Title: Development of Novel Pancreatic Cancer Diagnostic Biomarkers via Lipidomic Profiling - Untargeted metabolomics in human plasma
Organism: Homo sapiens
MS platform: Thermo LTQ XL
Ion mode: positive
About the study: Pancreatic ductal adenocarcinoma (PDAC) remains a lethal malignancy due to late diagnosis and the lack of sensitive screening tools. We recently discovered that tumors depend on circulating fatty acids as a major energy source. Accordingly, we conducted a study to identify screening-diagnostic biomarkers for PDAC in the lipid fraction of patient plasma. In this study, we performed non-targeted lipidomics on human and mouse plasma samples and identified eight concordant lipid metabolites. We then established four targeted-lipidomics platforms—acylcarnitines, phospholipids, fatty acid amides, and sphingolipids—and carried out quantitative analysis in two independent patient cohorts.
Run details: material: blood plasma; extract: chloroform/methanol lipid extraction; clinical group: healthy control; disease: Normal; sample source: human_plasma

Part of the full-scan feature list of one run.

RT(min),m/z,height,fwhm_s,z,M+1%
6.94,369.349,6.2e6,4,1,30
6.94,742.570,1.7e6,5,1,52
6.97,61.064,4.2e6,10,-,-
6.97,768.587,2.5e6,4,1,47
6.97,772.581,5.6e5,5,1,50
6.97,115.197,3.5e5,3,-,-
7.00,794.601,5.9e5,4,1,53
7.00,301.139,3.9e5,5,-,-
7.02,279.158,9.9e5,7,-,-
7.02,272.293,3.3e5,26,-,-
7.02,281.171,2.6e5,3,-,-
7.06,731.602,4.0e5,7,1,48
7.06,104.114,2.1e5,31,-,-
7.07,734.565,1.7e5,5,-,-
7.10,834.597,1.7e5,6,-,-
7.16,760.582,1.0e6,7,1,48
7.25,115.014,9.6e4,5,-,-
7.26,185.092,2.8e5,12,-,-
7.27,810.596,4.6e5,7,1,49
7.31,301.140,1.9e5,8,-,-
7.41,786.598,1.1e6,10,1,48
7.52,143.045,3.3e5,10,-,-
7.53,421.399,3.3e5,7,-,-
7.53,83.046,2.2e5,8,-,-
7.57,272.293,3.0e5,16,-,-
7.57,157.083,2.9e5,14,-,-
7.57,195.035,2.3e5,17,-,-
7.57,391.282,2.2e5,4,-,-
7.58,280.161,2.1e5,5,-,-
7.66,812.613,3.2e5,8,-,-
7.76,480.512,1.8e6,8,1,33
7.76,135.101,3.5e5,83,-,-
7.76,205.085,3.0e5,22,-,-
7.76,260.192,2.8e5,25,-,-
7.76,280.161,2.3e5,3,-,-
7.78,149.022,3.6e5,25,-,-
7.78,115.014,3.4e5,3,-,-
7.81,391.282,2.8e5,11,-,-
7.83,279.158,1.5e6,29,-,-
7.83,301.140,1.3e6,18,-,-
7.84,259.280,2.9e5,6,-,-
7.92,482.951,3.7e5,50,-,-
7.95,759.635,3.8e5,6,-,-
8.01,270.314,4.0e6,16,1,20
8.02,83.046,3.7e5,27,-,-
8.07,788.612,3.3e5,6,-,-
8.14,785.651,2.6e5,6,-,-
8.20,811.665,5.6e5,11,1,56
8.33,205.085,3.1e5,20,-,-
8.33,391.282,3.1e5,20,-,-
8.37,286.309,2.1e7,27,1,19
8.38,279.158,1.6e6,49,-,-
8.42,302.143,3.1e5,13,-,-
8.44,259.281,4.0e5,20,-,-
8.50,122.125,3.3e5,12,-,-
8.69,647.456,8.9e5,9,1,48
8.76,149.022,4.2e5,48,-,-
8.76,508.543,3.4e6,9,1,34
8.81,122.125,3.4e5,3,-,-
8.89,258.278,2.6e6,45,1,18
8.90,301.140,2.3e6,43,-,-
8.90,281.171,1.3e6,44,-,-
8.97,463.446,8.9e6,8,1,27
8.97,302.143,3.9e5,16,-,-
9.13,787.665,3.9e5,9,-,-
9.15,813.682,5.9e5,12,1,52
9.26,259.280,2.8e5,5,-,-
9.34,122.125,3.4e5,24,-,-
9.56,122.125,3.2e5,4,-,-
9.58,369.350,5.4e5,26,-,-
9.62,115.014,3.4e5,56,-,-
9.65,309.202,3.2e5,14,-,-
9.68,122.125,3.2e5,3,-,-
9.69,83.046,5.6e5,55,-,-
9.69,205.085,3.2e5,6,-,-
9.94,205.085,3.4e5,11,-,-
9.95,135.101,3.2e5,59,-,-
9.95,309.202,3.2e5,11,-,-
10.11,537.577,5.5e5,12,-,-
10.16,536.574,1.5e6,14,-,-
10.20,135.101,3.2e5,6,-,-
10.22,115.014,3.5e5,8,-,-
10.29,258.278,3.0e6,68,-,-
10.32,494.527,4.1e5,6,-,-
10.33,259.281,5.5e5,64,-,-
10.35,309.202,3.5e5,12,-,-
10.43,205.085,4.0e5,189,-,-
10.68,260.192,2.7e5,8,-,-
10.69,135.101,3.7e5,78,-,-
10.83,259.189,1.9e6,571,-,-
10.83,280.161,2.9e5,3,-,-
10.85,122.125,3.8e5,60,-,-
10.98,413.265,3.0e5,14,-,-
11.27,157.082,6.9e5,342,-,-
11.30,158.963,3.3e5,7,-,-
11.33,279.158,1.9e6,482,-,-
11.41,122.125,3.1e5,3,-,-
11.51,158.963,3.1e5,5,-,-
11.62,158.963,3.1e5,10,-,-
11.68,413.264,3.5e5,34,-,-
11.74,122.125,3.7e5,21,-,-
11.74,135.101,2.9e5,6,-,-
11.86,135.101,2.9e5,5,-,-
12.06,158.963,3.5e5,5,-,-
12.06,209.051,7.8e5,402,-,-
12.16,522.558,6.4e5,12,-,-
12.28,122.125,3.2e5,16,-,-
12.36,391.282,4.2e5,212,-,-
12.37,413.264,4.2e5,99,-,-
12.38,158.963,3.7e5,48,-,-
12.39,157.061,2.9e5,7,-,-
12.45,90.976,3.3e5,5,-,-
12.46,226.950,4.7e5,137,-,-
12.57,122.125,3.3e5,7,-,-
12.57,90.976,3.2e5,5,-,-
12.65,309.202,4.6e5,318,-,-
12.75,100.998,3.5e5,87,-,-
12.78,367.334,3.2e5,9,-,-
12.79,122.125,3.4e5,33,-,-
12.81,282.174,2.6e5,5,-,-
12.95,157.061,3.4e5,36,-,-
12.97,158.963,2.7e5,11,-,-
13.02,282.174,2.6e5,10,-,-
13.03,171.098,2.4e5,6,-,-
13.31,533.524,2.4e6,16,-,-
13.34,534.527,8.4e5,15,-,-
13.34,157.061,3.4e5,33,-,-
13.53,122.125,3.6e5,14,-,-
13.70,369.350,4.1e5,19,-,-
13.84,122.125,3.4e5,17,-,-
13.90,438.501,8.0e5,24,-,-
14.10,122.125,3.9e5,8,-,-
14.17,100.998,2.9e5,4,-,-
14.24,157.061,2.9e5,7,-,-
14.25,413.264,4.3e5,123,-,-
14.36,135.101,2.9e5,4,-,-
14.46,122.125,3.8e5,36,-,-
14.50,135.101,2.8e5,7,-,-
14.54,157.061,3.1e5,5,-,-
14.54,100.998,2.9e5,11,-,-
14.70,135.101,3.0e5,14,-,-
14.72,280.161,2.9e5,4,-,-
14.94,122.125,3.5e5,17,-,-
14.97,205.085,3.7e5,154,-,-
15.01,391.282,3.9e5,148,-,-
15.02,157.082,7.3e5,15,-,-
15.02,158.963,3.9e5,153,-,-
15.07,280.161,3.0e5,3,-,-
15.10,100.998,3.0e5,11,-,-
15.15,157.083,7.5e5,5,-,-
15.15,135.101,3.2e5,36,-,-
15.29,157.083,7.0e5,6,-,-
15.38,157.081,7.0e5,34,-,-
15.48,157.061,3.4e5,4,-,-
15.65,157.067,3.4e5,12,-,-
15.65,135.101,2.7e5,3,-,-
15.70,157.080,5.5e5,7,-,-
15.70,157.061,2.8e5,6,-,-
15.84,369.350,9.5e5,47,-,-
15.85,135.101,2.5e5,4,-,-
15.91,561.555,5.4e5,15,-,-
15.95,157.067,3.5e5,15,-,-
15.99,671.571,3.7e5,52,-,-
16.13,157.061,3.3e5,10,-,-
16.39,171.098,3.0e5,8,-,-
16.50,205.085,3.5e5,42,-,-
16.56,149.022,5.0e5,478,-,-
16.57,391.282,4.0e5,59,-,-
16.61,301.140,3.9e6,92,1,17
16.61,185.092,1.3e6,493,-,-
16.61,413.264,5.0e5,68,-,-
16.61,309.202,4.5e5,92,-,-
16.61,157.061,4.1e5,19,-,-
16.61,100.998,3.7e5,116,-,-
16.81,143.045,9.3e5,494,-,-
16.85,466.532,1.9e6,30,-,-
16.91,467.536,6.1e5,30,-,-
16.96,157.061,3.6e5,9,-,-
16.97,391.282,3.2e5,7,-,-
17.05,115.014,5.4e5,418,-,-
17.12,157.061,3.5e5,15,-,-
17.32,195.035,4.4e5,14,-,-
17.38,482.527,6.7e5,7,-,-
17.45,171.098,3.6e5,5,-,-
17.55,362.925,5.6e5,11,-,-
17.56,226.950,3.9e6,12,-,-
17.56,294.937,7.9e5,10,-,-
17.57,158.963,3.4e6,12,-,-
17.57,83.046,3.3e6,11,-,-
17.57,90.976,3.1e6,12,-,-
17.57,157.082,1.3e6,59,-,-
17.59,104.114,5.0e5,18,-,-
17.62,220.933,7.6e5,3,-,-
17.64,152.946,9.1e5,4,-,-
17.72,274.974,1.2e6,7,-,-
17.72,206.077,1.0e6,9,-,-
17.72,161.065,3.3e6,7,-,-
17.73,145.016,1.2e7,10,-,-
17.73,129.039,3.7e6,8,-,-
17.73,191.022,2.7e6,4,-,-
